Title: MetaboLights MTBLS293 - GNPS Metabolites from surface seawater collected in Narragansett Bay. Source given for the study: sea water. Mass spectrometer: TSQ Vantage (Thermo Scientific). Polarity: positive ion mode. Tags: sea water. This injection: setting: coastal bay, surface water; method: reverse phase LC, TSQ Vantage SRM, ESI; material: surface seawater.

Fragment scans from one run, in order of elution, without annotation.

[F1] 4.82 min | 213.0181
88.051   6%; 97.856   5%; 111.052   4%; 166.845   100%; 170.026   4%
171.932   8%; 174.799   10%; 185.096   4%; 194.957   32%; 195.920   6%

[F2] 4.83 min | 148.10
85.915   5%; 101.075   16%; 102.040   9%; 105.040   7%; 106.139   4%
120.111   3%; 129.886   100%; 131.030   12%; 133.062   7%; 136.001   11%

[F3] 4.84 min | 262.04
168.037   23%; 190.976   7%; 217.147   12%; 218.806   28%; 219.989   34%
220.903   93%; 225.783   100%; 244.088   35%; 244.981   30%; 247.029   8%

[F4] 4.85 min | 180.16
87.864   32%; 89.976   49%; 133.084   12%; 137.045   8%; 138.056   29%
141.950   12%; 150.127   9%; 152.047   53%; 162.101   82%; 163.113   100%

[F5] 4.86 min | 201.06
95.094   10%; 111.001   10%; 113.956   19%; 128.910   52%; 154.961   19%
156.108   14%; 158.908   10%; 159.944   48%; 172.937   9%; 182.956   100%

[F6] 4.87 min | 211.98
141.184   15%; 152.122   12%; 165.054   20%; 170.026   30%; 170.830   100%
176.065   10%; 184.186   18%; 193.157   12%; 194.049   59%; 195.048   75%

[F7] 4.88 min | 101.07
58.924   78%; 71.938   7%; 74.040   44%; 80.033   5%; 82.892   100%
83.908   17%

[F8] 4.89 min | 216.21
143.042   11%; 155.947   7%; 170.046   45%; 170.996   48%; 172.023   8%
174.882   100%; 181.168   5%; 195.899   6%; 197.995   29%; 199.199   24%

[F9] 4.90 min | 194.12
99.920   5%; 134.908   16%; 151.893   7%; 152.894   100%; 159.165   3%
166.038   7%; 167.012   2%; 170.970   3%; 176.056   13%; 177.068   5%

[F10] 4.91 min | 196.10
107.095   5%; 133.162   5%; 134.127   6%; 137.951   5%; 149.868   15%
154.041   5%; 154.854   40%; 160.986   20%; 178.040   19%; 178.981   100%

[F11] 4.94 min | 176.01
88.950   10%; 123.167   7%; 129.993   19%; 132.115   9%; 134.089   18%
134.952   15%; 146.079   9%; 154.945   11%; 157.870   100%; 158.962   59%

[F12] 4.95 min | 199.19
82.920   11%; 83.926   16%; 96.916   13%; 98.103   7%; 108.028   7%
111.049   11%; 153.007   7%; 157.009   8%; 157.872   100%; 181.126   20%

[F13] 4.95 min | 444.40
246.084   21%; 262.899   100%; 281.085   28%; 307.686   18%; 379.808   14%
398.024   27%; 402.993   15%; 407.873   22%; 426.274   29%; 426.976   53%

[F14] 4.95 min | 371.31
129.053   32%; 147.088   55%; 219.217   12%; 241.300   18%; 259.078   100%
260.277   15%; 334.892   46%; 352.956   55%; 354.889   19%; 363.261   13%

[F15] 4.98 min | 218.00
72.875   12%; 134.043   11%; 155.062   43%; 172.022   16%; 172.898   15%
176.024   20%; 176.886   100%; 190.116   10%; 199.932   24%; 200.956   64%

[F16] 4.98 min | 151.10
62.944   2%; 88.883   100%; 106.988   6%; 109.026   7%; 109.857   72%
111.003   4%; 123.076   3%; 127.865   3%; 132.996   62%; 133.961   5%

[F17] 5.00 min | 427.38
129.054   34%; 146.878   2%; 149.024   2%; 251.208   3%; 268.954   100%
287.162   54%; 336.933   8%; 381.145   8%; 383.036   2%; 385.960   6%

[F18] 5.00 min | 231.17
71.951   100%; 115.111   6%; 132.069   27%; 145.151   6%; 156.104   5%
185.188   38%; 189.960   11%; 203.092   8%; 213.112   27%; 214.137   7%

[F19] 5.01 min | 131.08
73.983   6%; 84.898   88%; 86.010   9%; 86.909   23%; 88.002   4%
89.863   100%; 100.998   15%; 109.946   16%; 112.954   61%; 113.957   77%

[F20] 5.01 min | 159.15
96.913   77%; 103.075   14%; 114.042   61%; 115.001   17%; 115.925   24%
117.003   40%; 117.848   75%; 140.906   100%; 141.872   16%; 159.149   45%

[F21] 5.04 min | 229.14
116.000   10%; 128.952   28%; 141.119   6%; 146.924   28%; 151.131   4%
182.959   5%; 187.001   5%; 187.836   14%; 193.051   13%; 211.086   100%

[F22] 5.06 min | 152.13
89.912   9%; 96.091   7%; 97.991   7%; 107.928   28%; 109.989   7%
111.008   33%; 123.972   12%; 125.004   8%; 133.949   38%; 134.899   100%

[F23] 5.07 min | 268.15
170.151   8%; 173.173   4%; 186.164   20%; 196.038   4%; 200.116   5%
222.283   16%; 222.899   100%; 226.872   38%; 230.042   4%; 250.055   10%

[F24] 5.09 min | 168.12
83.066   2%; 111.029   4%; 121.985   3%; 125.908   33%; 126.826   40%
140.150   2%; 141.032   6%; 147.063   11%; 149.878   100%; 151.031   87%

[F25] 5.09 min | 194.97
57.988   4%; 88.997   14%; 132.985   9%; 135.033   21%; 138.054   9%
152.925   3%; 153.870   100%; 166.208   5%; 167.148   4%; 177.016   20%

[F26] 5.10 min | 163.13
72.978   11%; 89.019   11%; 90.986   16%; 106.951   29%; 117.050   6%
120.873   100%; 121.916   27%; 129.955   5%; 144.855   5%; 145.822   5%

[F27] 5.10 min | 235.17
101.047   3%; 145.091   3%; 179.056   100%; 189.076   16%; 193.031   30%
193.870   81%; 202.892   3%; 206.989   17%; 211.907   9%; 216.902   15%

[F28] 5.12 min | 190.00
58.002   7%; 115.931   8%; 143.847   18%; 144.947   30%; 147.949   12%
148.874   100%; 162.073   13%; 163.070   7%; 171.873   28%; 173.077   60%

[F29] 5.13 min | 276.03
202.026   21%; 204.011   20%; 229.906   63%; 231.093   26%; 233.073   21%
234.975   97%; 247.251   32%; 257.188   59%; 258.230   100%; 259.119   87%

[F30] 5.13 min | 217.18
73.002   30%; 126.886   24%; 144.982   14%; 154.980   54%; 170.881   37%
173.160   45%; 176.032   65%; 185.059   16%; 198.995   100%; 200.223   15%

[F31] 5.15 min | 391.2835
149.014   87%; 149.941   100%; 151.044   89%; 166.891   30%; 168.884   52%
280.137   20%; 281.273   30%; 283.147   19%; 321.054   22%; 376.204   24%

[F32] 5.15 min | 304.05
132.003   12%; 239.194   7%; 258.206   6%; 258.888   26%; 262.939   100%
267.274   24%; 268.141   62%; 280.721   26%; 283.945   6%; 287.013   81%

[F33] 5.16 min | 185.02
96.942   3%; 112.986   4%; 125.102   4%; 140.918   30%; 143.009   3%
143.989   100%; 149.039   9%; 153.010   2%; 167.148   52%; 168.088   23%

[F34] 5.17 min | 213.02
87.880   11%; 94.991   7%; 135.102   8%; 157.198   6%; 166.824   100%
170.106   14%; 171.918   20%; 183.135   6%; 194.189   19%; 195.111   62%

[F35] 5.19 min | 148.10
85.980   19%; 88.018   29%; 102.109   53%; 103.865   14%; 105.063   15%
105.993   16%; 121.164   18%; 130.952   100%; 131.834   11%; 137.038   10%

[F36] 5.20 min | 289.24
145.046   25%; 159.119   8%; 194.923   12%; 199.980   14%; 213.089   8%
220.983   13%; 242.979   31%; 247.789   100%; 268.923   14%; 271.031   66%

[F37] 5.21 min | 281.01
111.019   22%; 133.050   21%; 201.069   33%; 201.938   61%; 209.933   20%
212.982   21%; 224.837   48%; 234.970   100%; 239.941   65%; 263.064   74%

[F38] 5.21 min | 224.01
121.085   10%; 164.977   100%; 168.114   11%; 176.926   74%; 177.964   77%
182.949   82%; 205.049   22%; 206.110   23%; 207.159   15%; 209.061   9%

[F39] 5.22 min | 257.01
98.990   10%; 160.991   9%; 199.083   8%; 210.767   100%; 212.133   12%
214.966   6%; 215.896   45%; 238.206   15%; 239.028   49%; 248.242   8%

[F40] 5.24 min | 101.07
55.040   7%; 55.911   3%; 58.898   67%; 71.960   5%; 73.026   4%
73.918   15%; 82.922   100%; 83.890   8%

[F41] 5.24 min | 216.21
159.985   14%; 169.984   46%; 171.119   59%; 174.124   9%; 175.002   100%
179.181   12%; 180.197   9%; 189.123   10%; 198.156   59%; 199.050   50%

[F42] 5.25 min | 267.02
153.176   6%; 170.019   11%; 185.038   13%; 194.199   9%; 204.855   11%
210.900   6%; 220.913   73%; 225.861   100%; 231.104   15%; 249.049   80%

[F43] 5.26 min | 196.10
137.139   8%; 139.971   8%; 149.115   8%; 149.825   11%; 153.870   10%
154.862   67%; 160.935   100%; 175.047   16%; 177.964   21%; 179.015   40%

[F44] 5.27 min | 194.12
57.988   7%; 99.973   6%; 134.933   19%; 137.901   5%; 151.915   5%
152.920   100%; 166.117   6%; 170.876   5%; 176.131   6%; 177.105   5%

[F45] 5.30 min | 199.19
82.995   8%; 83.967   10%; 96.997   9%; 98.061   14%; 107.046   8%
111.124   11%; 122.061   9%; 157.042   7%; 157.920   100%; 181.002   31%

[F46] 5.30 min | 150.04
87.967   4%; 104.089   6%; 105.866   32%; 109.150   4%; 121.944   10%
125.842   2%; 128.883   12%; 131.849   100%; 133.077   28%; 139.889   2%

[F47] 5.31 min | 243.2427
166.868   4%; 171.903   7%; 184.164   6%; 187.079   5%; 199.232   100%
201.112   4%; 202.858   34%; 211.901   6%; 226.084   33%; 227.177   41%

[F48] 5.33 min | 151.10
88.881   100%; 106.910   7%; 109.029   4%; 109.868   49%; 123.074   3%
127.954   4%; 129.898   48%; 132.953   54%; 133.891   2%; 140.930   2%

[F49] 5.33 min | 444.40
299.062   21%; 384.033   19%; 384.898   27%; 388.164   15%; 399.139   21%
399.778   10%; 402.834   27%; 414.296   31%; 425.675   27%; 427.061   100%

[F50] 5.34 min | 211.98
150.068   11%; 151.988   10%; 165.066   10%; 169.104   11%; 170.184   20%
171.063   21%; 176.005   17%; 184.189   12%; 193.975   100%; 195.075   27%

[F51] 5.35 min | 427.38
128.930   21%; 147.013   15%; 251.262   15%; 268.325   7%; 268.928   100%
287.137   35%; 313.049   4%; 313.995   5%; 315.029   5%; 408.727   4%

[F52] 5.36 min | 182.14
112.062   3%; 114.008   3%; 123.147   4%; 125.103   11%; 140.047   5%
141.053   45%; 153.977   5%; 160.986   5%; 164.023   12%; 164.980   100%

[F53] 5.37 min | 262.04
202.193   18%; 205.124   30%; 206.131   29%; 217.039   35%; 219.079   32%
220.063   67%; 220.974   100%; 226.061   13%; 244.078   28%; 244.979   35%

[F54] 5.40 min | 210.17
154.148   28%; 164.135   8%; 165.019   35%; 168.858   100%; 182.833   6%
192.064   31%; 192.958   40%; 193.976   15%; 195.089   6%; 200.975   11%

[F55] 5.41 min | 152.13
89.931   15%; 95.996   16%; 107.997   50%; 108.971   15%; 110.063   14%
110.908   45%; 124.011   18%; 125.059   10%; 133.903   83%; 134.991   100%

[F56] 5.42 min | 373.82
147.078   92%; 282.832   29%; 290.268   67%; 300.199   44%; 303.286   35%
326.781   66%; 328.120   44%; 337.964   65%; 355.149   34%; 356.327   100%

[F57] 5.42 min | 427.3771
130.027   17%; 269.037   100%; 269.979   84%; 286.860   23%; 338.110   21%
339.310   17%; 365.011   18%; 392.227   13%; 409.810   44%; 410.967   13%

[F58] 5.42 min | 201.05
94.999   22%; 110.957   8%; 114.033   13%; 128.990   79%; 141.061   6%
154.882   16%; 156.113   14%; 159.842   53%; 173.011   7%; 183.008   100%

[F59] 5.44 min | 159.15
102.024   29%; 103.050   16%; 114.076   97%; 114.938   42%; 116.141   17%
116.914   56%; 117.862   75%; 137.926   35%; 141.079   100%; 141.924   36%

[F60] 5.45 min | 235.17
175.109   4%; 179.013   100%; 189.030   17%; 191.174   4%; 193.017   27%
193.932   68%; 207.026   8%; 211.808   8%; 217.059   18%; 218.118   4%

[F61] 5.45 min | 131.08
84.902   93%; 86.050   8%; 86.949   23%; 88.063   6%; 89.920   78%
100.962   9%; 109.875   13%; 113.024   66%; 113.912   100%; 118.904   14%

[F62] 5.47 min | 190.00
106.132   7%; 129.144   10%; 144.025   10%; 144.919   10%; 146.984   7%
148.035   17%; 148.961   100%; 162.063   10%; 172.165   30%; 172.949   38%

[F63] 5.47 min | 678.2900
327.235   14%; 426.029   87%; 443.877   100%; 532.406   10%; 549.329   11%
587.859   8%; 596.032   16%; 617.775   9%; 623.807   14%; 630.258   17%

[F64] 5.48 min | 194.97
57.950   6%; 88.923   18%; 133.040   16%; 134.942   17%; 136.064   7%
137.962   13%; 152.900   7%; 153.846   100%; 166.163   5%; 177.059   16%

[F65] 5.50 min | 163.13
72.979   11%; 88.884   8%; 90.866   28%; 101.128   5%; 106.982   37%
117.019   7%; 120.946   100%; 121.959   30%; 142.057   6%; 145.022   15%

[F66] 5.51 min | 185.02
111.101   7%; 139.146   5%; 140.057   8%; 140.878   30%; 142.853   6%
143.839   100%; 149.068   15%; 157.049   7%; 167.096   62%; 168.154   26%

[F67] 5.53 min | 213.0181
124.917   6%; 130.895   5%; 153.092   5%; 163.157   13%; 166.810   100%
170.147   15%; 171.007   5%; 171.817   20%; 185.059   5%; 195.029   53%

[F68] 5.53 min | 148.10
76.943   5%; 93.105   6%; 102.072   54%; 103.090   14%; 104.034   14%
105.053   61%; 130.054   100%; 130.825   44%; 135.872   10%; 138.955   9%

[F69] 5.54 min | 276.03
189.860   8%; 195.171   7%; 205.117   9%; 213.149   14%; 230.025   10%
234.944   100%; 252.727   26%; 256.013   13%; 258.229   14%; 259.031   36%

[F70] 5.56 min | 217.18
72.994   28%; 98.917   26%; 127.042   45%; 155.046   87%; 172.135   28%
173.111   32%; 174.970   50%; 176.001   93%; 199.106   100%; 208.187   28%

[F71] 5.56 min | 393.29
148.926   100%; 149.939   18%; 151.080   26%; 167.039   13%; 168.002   32%
261.872   24%; 278.898   27%; 279.976   26%; 280.937   20%; 346.850   23%

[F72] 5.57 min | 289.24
127.047   11%; 145.055   15%; 158.059   14%; 194.996   32%; 220.864   10%
240.893   17%; 242.847   42%; 244.191   16%; 247.865   100%; 270.901   94%

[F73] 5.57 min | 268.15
147.979   6%; 208.996   8%; 222.995   79%; 223.984   7%; 226.909   100%
233.072   15%; 236.234   9%; 238.134   12%; 244.739   18%; 251.180   16%

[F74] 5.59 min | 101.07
55.920   3%; 58.060   7%; 70.918   7%; 72.043   2%; 72.947   35%
73.920   35%; 79.938   17%; 82.961   100%; 84.016   25%

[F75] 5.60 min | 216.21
86.111   11%; 128.987   17%; 155.883   23%; 158.141   21%; 171.049   57%
174.221   16%; 174.900   100%; 192.783   15%; 198.041   95%; 199.167   77%

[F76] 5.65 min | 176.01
89.001   10%; 101.035   5%; 129.981   13%; 131.099   10%; 133.062   9%
134.928   13%; 155.022   10%; 157.903   100%; 158.894   38%; 167.165   10%

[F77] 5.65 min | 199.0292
68.941   45%; 80.885   49%; 82.960   100%; 92.924   51%; 94.941   41%
97.028   80%; 99.955   41%; 107.014   54%; 121.009   48%; 157.915   64%

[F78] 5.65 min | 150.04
87.929   7%; 104.075   7%; 105.883   48%; 108.900   7%; 114.014   4%
121.972   12%; 123.066   10%; 128.923   15%; 131.884   100%; 133.044   22%

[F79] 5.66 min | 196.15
94.981   23%; 97.980   18%; 149.830   15%; 151.916   20%; 153.108   19%
153.917   33%; 160.860   100%; 167.923   33%; 178.104   43%; 178.916   92%

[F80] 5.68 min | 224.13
93.000   7%; 156.142   10%; 165.000   52%; 168.044   6%; 177.080   13%
177.966   41%; 182.923   100%; 201.079   6%; 206.181   61%; 207.096   32%

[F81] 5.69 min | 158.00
102.037   10%; 106.863   27%; 113.936   2%; 115.048   2%; 115.902   2%
116.898   100%; 130.013   1%; 139.866   5%; 141.012   2%

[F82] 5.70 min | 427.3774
128.846   51%; 147.033   16%; 251.249   9%; 268.790   39%; 269.294   99%
287.099   100%; 328.918   12%; 337.687   16%; 390.983   12%; 413.388   14%

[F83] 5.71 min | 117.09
58.988   8%; 59.927   13%; 70.919   6%; 72.038   20%; 72.985   10%
73.989   5%; 74.921   100%; 98.971   50%; 99.954   67%; 104.875   26%

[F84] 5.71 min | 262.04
114.045   5%; 123.002   8%; 151.872   5%; 172.183   8%; 215.865   6%
217.118   8%; 219.986   71%; 220.978   100%; 239.009   17%; 244.991   30%

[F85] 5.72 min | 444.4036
274.081   8%; 297.170   11%; 353.030   9%; 397.953   13%; 402.783   35%
405.181   15%; 412.470   17%; 427.166   100%; 434.977   39%; 435.814   38%

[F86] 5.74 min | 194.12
57.954   6%; 99.888   4%; 134.994   32%; 151.936   6%; 152.876   100%
159.069   5%; 166.120   6%; 170.949   4%; 176.033   4%; 177.142   9%

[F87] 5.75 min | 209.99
96.923   5%; 164.029   6%; 168.091   10%; 168.831   100%; 173.933   13%
183.078   20%; 189.838   7%; 192.110   28%; 192.988   28%; 193.989   16%

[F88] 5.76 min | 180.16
69.917   5%; 87.909   30%; 89.990   29%; 110.107   12%; 133.980   20%
135.052   16%; 137.009   26%; 139.004   63%; 152.183   100%; 163.141   100%

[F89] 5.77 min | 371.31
129.100   42%; 130.861   8%; 146.973   100%; 235.053   14%; 241.193   13%
258.989   88%; 308.181   14%; 311.138   9%; 329.738   17%; 355.401   11%

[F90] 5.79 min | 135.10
72.885   45%; 88.879   100%; 106.928   3%; 117.000   59%

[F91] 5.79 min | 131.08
74.043   14%; 84.894   73%; 85.951   10%; 87.003   22%; 89.892   100%
100.938   11%; 109.965   20%; 112.967   67%; 113.946   96%; 119.078   13%

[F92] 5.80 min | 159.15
71.916   9%; 90.970   10%; 96.878   56%; 106.931   12%; 113.954   47%
114.972   26%; 116.979   45%; 117.906   100%; 137.970   15%; 140.845   63%

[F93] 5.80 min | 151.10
88.893   100%; 106.915   17%; 108.966   15%; 109.887   92%; 123.004   11%
124.158   4%; 127.837   6%; 129.931   97%; 132.973   94%; 133.925   9%

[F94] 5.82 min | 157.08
57.900   13%; 59.005   12%; 97.060   20%; 112.967   17%; 114.040   8%
115.860   100%; 129.013   9%; 138.942   86%; 139.943   24%; 148.117   7%

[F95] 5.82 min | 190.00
130.045   6%; 133.953   6%; 144.069   18%; 145.890   6%; 148.842   100%
162.018   16%; 166.994   19%; 172.026   43%; 173.018   97%; 181.179   28%

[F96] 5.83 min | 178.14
87.863   100%; 104.942   4%; 109.846   2%; 115.994   43%; 132.047   14%
133.907   2%; 141.874   6%; 149.966   11%; 159.929   16%; 161.130   2%

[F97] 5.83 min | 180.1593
120.989   9%; 125.016   7%; 135.035   9%; 139.026   7%; 139.899   100%
145.150   5%; 153.033   5%; 154.115   13%; 163.128   43%; 164.111   7%

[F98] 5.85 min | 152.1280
93.005   5%; 108.925   5%; 111.067   3%; 111.967   9%; 124.934   39%
126.067   3%; 134.908   33%; 135.963   100%; 141.112   4%; 144.010   4%

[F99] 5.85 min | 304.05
227.074   11%; 237.728   22%; 256.269   29%; 259.147   26%; 261.136   18%
262.711   100%; 280.867   20%; 284.905   30%; 286.124   23%; 287.949   11%

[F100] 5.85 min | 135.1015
72.900   29%; 73.932   51%; 88.888   46%; 89.924   100%; 118.000   87%
124.033   2%
